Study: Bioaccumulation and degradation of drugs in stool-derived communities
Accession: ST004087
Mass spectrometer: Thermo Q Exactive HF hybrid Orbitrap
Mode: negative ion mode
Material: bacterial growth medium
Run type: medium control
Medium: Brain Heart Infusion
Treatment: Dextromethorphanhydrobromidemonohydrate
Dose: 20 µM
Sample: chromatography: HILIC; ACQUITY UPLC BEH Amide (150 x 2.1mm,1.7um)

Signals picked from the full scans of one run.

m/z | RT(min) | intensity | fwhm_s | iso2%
303.131 | 2.93 | 8.0e5 | 3 | -
460.028 | 2.93 | 5.9e5 | 2 | -
164.956 | 2.93 | 3.8e5 | 3 | -
264.147 | 2.93 | 3.3e5 | 3 | -
216.928 | 2.93 | 2.4e5 | 3 | -
358.066 | 2.93 | 2.2e5 | 2 | -
364.065 | 2.93 | 1.5e5 | 3 | -
186.965 | 2.93 | 1.3e5 | 2 | -
300.049 | 2.94 | 7.1e5 | 2 | -
423.163 | 2.94 | 5.3e5 | 5 | -
199.001 | 2.94 | 3.1e5 | 2 | -
372.081 | 2.94 | 3.0e5 | 2 | -
262.105 | 2.94 | 2.3e5 | 4 | -
203.019 | 2.94 | 2.2e5 | 2 | -
406.076 | 2.94 | 2.1e5 | 3 | -
270.157 | 2.94 | 2.1e5 | 2 | -
134.017 | 2.94 | 1.3e5 | 5 | -
190.973 | 2.94 | 1.4e6 | 2 | -
369.058 | 2.94 | 1.0e6 | 1 | -
383.059 | 2.94 | 7.4e5 | 1 | -
433.158 | 2.94 | 6.6e5 | 2 | -
248.077 | 2.94 | 2.9e5 | 2 | -
376.136 | 2.94 | 2.8e5 | 2 | -
297.083 | 2.94 | 2.8e5 | 2 | -
404.131 | 2.94 | 2.5e5 | 2 | -
330.071 | 2.94 | 2.4e5 | 3 | -
174.101 | 2.95 | 1.5e6 | 2 | -
246.073 | 2.95 | 1.4e6 | 2 | -
274.105 | 2.95 | 1.4e6 | 2 | -
445.193 | 2.95 | 1.3e6 | 2 | -
180.148 | 2.95 | 7.3e5 | 2 | -
328.174 | 2.95 | 6.0e5 | 2 | -
543.171 | 2.95 | 5.7e5 | 2 | -
444.247 | 2.95 | 5.6e5 | 3 | -
673.270 | 2.95 | 5.5e5 | 2 | -
268.055 | 2.95 | 4.2e5 | 2 | -
362.121 | 2.95 | 4.1e5 | 4 | -
673.317 | 2.95 | 4.0e5 | 2 | -
293.099 | 2.95 | 3.5e5 | 4 | -
251.115 | 2.95 | 2.6e5 | 3 | -
220.082 | 2.95 | 1.9e5 | 4 | -
375.152 | 2.95 | 1.7e5 | 3 | -
688.353 | 2.95 | 1.5e5 | 3 | -
393.222 | 2.96 | 1.5e6 | 2 | -
176.056 | 2.96 | 1.4e6 | 4 | -
188.067 | 2.96 | 1.3e6 | 2 | -
308.099 | 2.96 | 1.3e6 | 2 | -
259.105 | 2.96 | 1.1e6 | 2 | -
266.088 | 2.96 | 1.1e6 | 3 | -
345.214 | 2.96 | 9.0e5 | 6 | -
156.077 | 2.96 | 8.5e5 | 2 | -
567.334 | 2.96 | 7.2e5 | 2 | -
195.051 | 2.96 | 7.0e5 | 4 | -
619.306 | 2.96 | 6.6e5 | 2 | -
155.059 | 2.96 | 6.6e5 | 2 | -
420.174 | 2.96 | 5.0e5 | 2 | -
93.045 | 2.96 | 4.8e5 | 2 | -
110.072 | 2.96 | 3.8e5 | 2 | -
387.152 | 2.96 | 3.4e5 | 3 | -
307.115 | 2.96 | 2.5e5 | 2 | -
531.279 | 2.96 | 2.1e5 | 3 | -
137.035 | 2.96 | 2.1e5 | 2 | -
172.466 | 2.96 | 2.0e5 | 1 | -
217.083 | 2.96 | 1.4e5 | 3 | -
333.142 | 2.96 | 1.5e6 | 2 | -
373.209 | 2.96 | 1.2e6 | 3 | -
292.115 | 2.96 | 8.4e5 | 2 | -
242.151 | 2.96 | 8.2e5 | 3 | -
280.104 | 2.96 | 6.3e5 | 4 | -
162.040 | 2.96 | 6.0e5 | 3 | -
239.115 | 2.96 | 5.8e5 | 2 | -
472.205 | 2.96 | 5.1e5 | 2 | -
289.116 | 2.96 | 4.8e5 | 2 | -
236.077 | 2.96 | 4.3e5 | 4 | -
376.102 | 2.96 | 4.2e5 | 2 | -
460.242 | 2.96 | 3.9e5 | 3 | -
331.126 | 2.96 | 3.8e5 | 3 | -
430.231 | 2.96 | 3.6e5 | 3 | -
505.179 | 2.96 | 3.5e5 | 3 | -
372.225 | 2.96 | 3.2e5 | 3 | -
317.110 | 2.96 | 3.0e5 | 4 | -
391.148 | 2.96 | 2.7e5 | 3 | -
340.163 | 2.96 | 2.6e5 | 3 | -
416.215 | 2.96 | 2.4e5 | 2 | -
501.269 | 2.96 | 2.1e5 | 3 | -
402.236 | 2.96 | 2.0e5 | 5 | -
368.157 | 2.96 | 1.6e5 | 6 | -
459.258 | 2.96 | 1.6e5 | 2 | -
108.056 | 2.96 | 1.4e5 | 3 | -
243.062 | 2.97 | 1.3e6 | 3 | -
211.083 | 2.97 | 1.2e6 | 2 | -
215.067 | 2.97 | 1.2e6 | 2 | -
171.041 | 2.97 | 9.8e5 | 2 | -
388.148 | 2.97 | 8.7e5 | 2 | -
287.173 | 2.97 | 8.5e5 | 2 | -
290.100 | 2.97 | 7.5e5 | 3 | -
190.072 | 2.97 | 6.9e5 | 4 | -
153.148 | 2.97 | 6.0e5 | 2 | -
325.162 | 2.97 | 5.8e5 | 2 | -
406.220 | 2.97 | 5.5e5 | 3 | -
358.210 | 2.97 | 5.1e5 | 2 | -
320.110 | 2.97 | 4.9e5 | 3 | -
189.051 | 2.97 | 4.7e5 | 3 | -
361.137 | 2.97 | 4.4e5 | 3 | -
359.194 | 2.97 | 4.2e5 | 4 | -
382.173 | 2.97 | 3.6e5 | 2 | -
245.089 | 2.97 | 3.5e5 | 2 | -
61.987 | 2.97 | 3.3e5 | 4 | -
250.093 | 2.97 | 3.0e5 | 3 | -
146.095 | 2.97 | 2.9e5 | 2 | -
326.147 | 2.97 | 2.9e5 | 2 | -
305.018 | 2.97 | 2.8e5 | 2 | -
516.280 | 2.97 | 2.8e5 | 2 | -
388.220 | 2.97 | 2.7e5 | 2 | -
165.040 | 2.97 | 2.6e5 | 4 | -
367.136 | 2.97 | 2.5e5 | 3 | -
444.174 | 2.97 | 2.5e5 | 3 | -
420.236 | 2.97 | 2.4e5 | 2 | -
485.201 | 2.97 | 2.2e5 | 6 | -
248.089 | 2.97 | 2.2e5 | 2 | -
296.137 | 2.97 | 2.2e5 | 2 | -
357.104 | 2.97 | 2.1e5 | 3 | -
531.206 | 2.97 | 2.0e5 | 2 | -
432.174 | 2.97 | 1.8e5 | 2 | -
367.174 | 2.97 | 1.7e5 | 2 | -
370.210 | 2.97 | 1.7e5 | 2 | -
180.059 | 2.97 | 1.5e5 | 2 | -
132.923 | 2.97 | 1.4e5 | 4 | -
204.051 | 2.97 | 1.3e5 | 5 | -
116.928 | 2.98 | 1.0e6 | 11 | -
460.224 | 2.98 | 6.6e5 | 2 | -
100.933 | 2.98 | 5.7e5 | 10 | -
337.126 | 2.98 | 5.3e5 | 3 | -
492.294 | 2.98 | 5.3e5 | 2 | -
317.183 | 2.98 | 3.6e5 | 2 | -
318.095 | 2.98 | 2.7e5 | 2 | -
276.084 | 2.98 | 2.3e5 | 4 | -
206.067 | 2.98 | 2.2e5 | 3 | -
390.116 | 2.98 | 1.9e5 | 2 | -
814.794 | 2.98 | 1.8e5 | 3 | -
479.200 | 2.98 | 1.6e5 | 2 | -
403.147 | 2.98 | 1.6e5 | 2 | -
446.226 | 2.98 | 1.5e5 | 3 | -
432.247 | 2.98 | 1.5e5 | 2 | -
293.048 | 2.98 | 1.4e5 | 5 | -
355.088 | 2.98 | 1.4e5 | 2 | -
283.105 | 2.98 | 1.4e6 | 2 | -
497.102 | 2.98 | 4.6e5 | 2 | -
316.115 | 2.98 | 2.9e5 | 3 | -
365.120 | 2.98 | 2.9e5 | 3 | -
395.131 | 2.98 | 2.4e5 | 3 | -
418.158 | 2.98 | 1.4e5 | 3 | -
314.055 | 2.98 | 1.3e5 | 2 | -
294.083 | 2.99 | 1.2e6 | 3 | -
491.164 | 2.99 | 1.2e6 | 3 | -
282.121 | 2.99 | 1.2e6 | 3 | -
348.105 | 2.99 | 7.5e5 | 3 | -
519.158 | 2.99 | 4.7e5 | 2 | -
462.185 | 2.99 | 3.1e5 | 3 | -
242.078 | 2.99 | 2.9e5 | 3 | -
306.094 | 2.99 | 1.7e5 | 2 | -
312.132 | 2.99 | 1.7e5 | 3 | -
245.126 | 3.00 | 1.0e6 | 2 | -
115.920 | 3.00 | 7.0e5 | 7 | -
274.152 | 3.00 | 6.9e5 | 3 | -
345.178 | 3.00 | 4.8e5 | 3 | -
229.047 | 3.00 | 4.5e5 | 3 | -
532.238 | 3.00 | 3.5e5 | 2 | -
217.119 | 3.00 | 3.3e5 | 6 | -
660.809 | 3.00 | 2.6e5 | 4 | -
490.180 | 3.00 | 2.3e5 | 2 | -
520.750 | 3.00 | 1.7e5 | 2 | -
540.172 | 3.00 | 1.7e5 | 2 | -
201.051 | 3.01 | 5.8e5 | 3 | -
317.147 | 3.01 | 4.1e5 | 3 | -
224.068 | 3.01 | 3.7e5 | 3 | -
404.143 | 3.01 | 3.5e5 | 3 | -
374.132 | 3.01 | 3.1e5 | 4 | -
681.179 | 3.01 | 2.0e5 | 2 | -
414.284 | 3.01 | 1.8e5 | 3 | -
538.706 | 3.01 | 1.6e5 | 3 | -
704.240 | 3.01 | 1.6e5 | 2 | -
487.252 | 3.01 | 1.3e5 | 4 | -
302.147 | 3.01 | 7.2e5 | 2 | 8
230.126 | 3.01 | 7.1e5 | 3 | -
521.739 | 3.01 | 2.8e5 | 3 | -
361.045 | 3.01 | 2.7e5 | 2 | -
161.093 | 3.01 | 2.4e5 | 3 | -
304.526 | 3.01 | 2.1e5 | 3 | -
610.060 | 3.01 | 1.7e5 | 2 | -
386.278 | 3.01 | 1.5e5 | 4 | -
473.092 | 3.01 | 1.5e5 | 3 | -
269.089 | 3.02 | 7.4e5 | 3 | -
335.158 | 3.02 | 6.8e5 | 3 | -
268.105 | 3.02 | 3.9e5 | 3 | -
146.045 | 3.02 | 3.6e5 | 4 | -
303.167 | 3.02 | 2.6e5 | 3 | -
652.344 | 3.02 | 2.4e5 | 3 | -
228.063 | 3.02 | 1.9e5 | 2 | -
359.169 | 3.02 | 1.9e5 | 3 | -
